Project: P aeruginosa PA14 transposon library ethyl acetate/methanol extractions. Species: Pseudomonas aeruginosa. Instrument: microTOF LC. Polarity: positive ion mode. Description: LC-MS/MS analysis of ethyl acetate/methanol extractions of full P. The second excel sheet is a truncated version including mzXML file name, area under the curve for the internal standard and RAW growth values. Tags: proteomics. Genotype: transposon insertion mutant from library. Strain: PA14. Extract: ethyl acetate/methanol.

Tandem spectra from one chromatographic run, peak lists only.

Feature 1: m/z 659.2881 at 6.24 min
- 659.289; 100
- 454.236; 15
- 389.177; 10
- 278.120; 9
- 340.281; 9
- 262.146; 7
- 626.861; 7
- 637.358; 7
- 301.135; 7
- 277.079; 7
- 545.355; 7
- 120.081; 6
- 657.615; 6

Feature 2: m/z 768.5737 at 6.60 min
- 406.326; 100
- 360.323; 29
- 407.336; 16
- 269.033; 8
- 361.326; 7
- 207.988; 5
- 338.341; 5
- 283.278; 4
- 111.119; 4
- 260.127; 4
- 195.003; 4
- 296.990; 4
- 408.324; 4
- 426.235; 4

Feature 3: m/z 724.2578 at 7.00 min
- 685.440; 100
- 683.236; 41
- 686.443; 32
- 685.232; 23
- 684.234; 11
- 667.201; 8
- 686.236; 4
- 359.046; 4
- 333.032; 4
- 415.108; 3
- 669.202; 3
- 550.222; 3
- 399.079; 3
- 335.036; 3

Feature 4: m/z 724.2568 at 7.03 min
- 685.440; 100
- 683.232; 36
- 686.441; 29
- 685.229; 13
- 684.235; 8
- 667.199; 4
- 686.233; 3
- 703.450; 3
- 359.050; 3
- 333.035; 2
- 687.447; 2
- 669.204; 2
- 415.109; 2
- 627.169; 2

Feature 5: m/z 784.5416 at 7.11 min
- 122.098; 100
- 123.094; 25
- 439.196; 15
- 516.833; 9
- 495.245; 8
- 593.409; 8
- 119.127; 6
- 665.519; 6
- 724.505; 6
- 474.566; 6
- 664.477; 6
- 383.216; 6
- 607.418; 6
- 331.196; 5

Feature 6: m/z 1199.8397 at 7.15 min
- 537.396; 100
- 538.397; 29
- 685.435; 12
- 686.437; 8
- 539.393; 8
- 540.404; 1
- 687.443; 1

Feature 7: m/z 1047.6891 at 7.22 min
- 385.244; 100
- 386.246; 23
- 387.240; 11
- 537.391; 6
- 273.123; 4
- 495.275; 2
- 388.243; 2
- 588.420; 2
- 339.334; 2
- 381.337; 2
- 275.113; 1
- 594.667; 1
- 260.879; 1
- 431.437; 1

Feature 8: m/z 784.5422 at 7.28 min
- 122.097; 100
- 123.093; 31
- 551.319; 12
- 495.264; 9
- 124.103; 8
- 453.286; 7
- 664.465; 7
- 454.290; 6
- 227.087; 5
- 452.309; 5
- 118.127; 5
- 552.314; 4
- 604.577; 4

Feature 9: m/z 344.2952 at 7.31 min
- 328.267; 100
- 329.254; 60
- 230.148; 28
- 315.243; 27
- 330.270; 27
- 244.167; 24
- 258.187; 22
- 240.238; 21
- 341.304; 21
- 233.187; 17

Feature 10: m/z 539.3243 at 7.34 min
- 497.271; 100
- 441.204; 34
- 498.282; 18
- 539.324; 15
- 537.397; 13
- 286.175; 6
- 245.183; 5
- 515.317; 5
- 284.168; 5
- 485.469; 5
- 441.418; 4
- 500.285; 4
- 260.162; 4
- 364.154; 4

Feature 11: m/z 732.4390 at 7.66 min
- 732.442; 100
- 526.273; 50
- 527.281; 21
- 258.146; 15
- 470.209; 11
- 426.187; 10
- 191.144; 9
- 676.384; 9
- 286.178; 7
- 216.135; 5
- 658.372; 4
- 460.279; 4
- 620.296; 4
- 338.116; 4

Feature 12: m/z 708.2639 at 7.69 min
- 667.237; 100
- 669.237; 30
- 668.245; 27
- 651.207; 16
- 670.238; 14
- 333.067; 11
- 653.199; 9
- 383.087; 9
- 433.122; 8
- 385.080; 6
- 335.071; 6
- 317.043; 6
- 417.108; 4
- 652.231; 4

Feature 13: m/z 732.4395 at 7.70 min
- 732.438; 100
- 526.275; 53
- 527.276; 25
- 259.152; 19
- 470.210; 15
- 312.152; 13
- 363.147; 11
- 551.028; 11
- 95.082; 10
- 286.172; 10
- 212.146; 10
- 591.578; 9
- 241.140; 9
- 170.106; 8

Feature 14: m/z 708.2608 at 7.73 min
- 667.237; 100
- 669.228; 36
- 668.237; 26
- 260.156; 25
- 651.213; 19
- 383.082; 17
- 364.058; 13
- 445.073; 12
- 688.254; 11
- 385.096; 11
- 505.720; 11
- 614.161; 11
- 670.227; 11
- 234.983; 10

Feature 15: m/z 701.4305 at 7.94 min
- 701.424; 100
- 226.952; 11
- 362.186; 7
- 90.975; 6
- 698.570; 6
- 518.847; 5
- 219.146; 5
- 245.134; 4
- 573.377; 4
- 392.024; 4
- 698.961; 4

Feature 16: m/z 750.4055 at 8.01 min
- 709.377; 100
- 711.378; 50
- 710.381; 43
- 712.367; 16
- 713.389; 15
- 226.958; 13
- 694.347; 12
- 624.165; 10
- 655.311; 10
- 693.354; 9
- 695.335; 9
- 333.068; 8
- 92.986; 8
- 162.113; 7

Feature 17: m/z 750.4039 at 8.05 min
- 709.381; 100
- 710.385; 33
- 711.382; 32
- 712.391; 10
- 693.346; 10
- 695.341; 8
- 164.141; 7
- 397.307; 7
- 120.964; 6
- 161.101; 6
- 522.253; 6
- 696.339; 6
- 654.288; 5
- 671.321; 5

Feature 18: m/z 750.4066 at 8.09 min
- 709.385; 100
- 710.382; 58
- 711.385; 57
- 693.354; 14
- 712.382; 11
- 705.826; 5
- 251.080; 5
- 425.922; 5
- 91.914; 5
- 333.067; 5
- 213.030; 4
- 631.412; 4
- 571.232; 4
- 653.327; 4

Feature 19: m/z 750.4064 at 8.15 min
- 709.378; 100
- 711.377; 47
- 710.379; 39
- 712.383; 11
- 693.333; 11
- 695.335; 5
- 750.405; 5
- 696.341; 4
- 631.404; 4
- 713.405; 4
- 573.289; 4
- 655.326; 4
- 694.346; 3
- 129.986; 3

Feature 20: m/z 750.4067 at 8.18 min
- 709.378; 100
- 710.381; 51
- 711.380; 31
- 712.377; 13
- 693.345; 12
- 694.340; 9
- 260.162; 6
- 289.155; 5
- 387.209; 5
- 288.181; 5
- 631.411; 4
- 450.373; 4
- 654.306; 4
- 618.526; 4

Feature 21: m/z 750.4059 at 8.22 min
- 709.385; 100
- 711.383; 41
- 710.394; 34
- 712.378; 15
- 693.347; 9
- 274.139; 7
- 713.398; 6
- 233.063; 6
- 536.243; 6
- 695.332; 6
- 337.350; 5
- 321.273; 5
- 191.058; 5
- 617.611; 5
